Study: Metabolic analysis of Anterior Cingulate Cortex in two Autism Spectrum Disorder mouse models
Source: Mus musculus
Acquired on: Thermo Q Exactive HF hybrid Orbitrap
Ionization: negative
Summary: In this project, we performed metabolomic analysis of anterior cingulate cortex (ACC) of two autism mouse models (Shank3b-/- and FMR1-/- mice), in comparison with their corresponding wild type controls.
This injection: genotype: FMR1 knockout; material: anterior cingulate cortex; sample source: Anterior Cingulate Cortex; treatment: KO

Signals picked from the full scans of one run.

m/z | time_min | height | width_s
1063.029 | 14.51 | 1.5e5 | 7
156.588 | 14.51 | 1.4e5 | 4
215.005 | 14.51 | 1.4e5 | 9
429.198 | 14.51 | 1.4e5 | 9
487.223 | 14.51 | 1.3e5 | 7
476.279 | 14.52 | 8.4e5 | 5
528.310 | 14.52 | 7.7e5 | 4
618.343 | 14.52 | 4.7e5 | 4
421.204 | 14.52 | 4.6e5 | 4
380.217 | 14.52 | 4.6e5 | 24
285.244 | 14.52 | 3.9e5 | 4
323.198 | 14.52 | 3.8e5 | 16
557.289 | 14.52 | 3.2e5 | 4
366.201 | 14.52 | 3.2e5 | 33
115.945 | 14.52 | 2.7e5 | 21
374.240 | 14.52 | 2.0e5 | 9
351.291 | 14.52 | 1.7e5 | 4
134.993 | 14.52 | 1.7e5 | 15
359.167 | 14.52 | 1.5e5 | 9
846.621 | 14.52 | 1.5e5 | 35
473.207 | 14.54 | 9.5e5 | 18
427.202 | 14.54 | 9.3e5 | 27
378.219 | 14.54 | 4.6e5 | 31
455.211 | 14.54 | 2.3e5 | 16
355.195 | 14.55 | 9.9e5 | 5
597.305 | 14.55 | 8.7e5 | 4
894.568 | 14.55 | 7.8e5 | 3
381.082 | 14.55 | 7.3e5 | 26
639.399 | 14.55 | 4.3e5 | 17
271.229 | 14.57 | 1.1e6 | 15
615.463 | 14.57 | 8.6e5 | 4
447.274 | 14.57 | 7.4e5 | 4
626.384 | 14.57 | 4.8e5 | 23
818.594 | 14.58 | 1.0e6 | 35
747.470 | 14.58 | 1.0e6 | 3
297.223 | 14.58 | 9.8e5 | 3
953.623 | 14.58 | 9.2e5 | 4
721.473 | 14.58 | 8.3e5 | 5
281.228 | 14.58 | 8.1e5 | 4
162.359 | 14.58 | 8.0e5 | 4
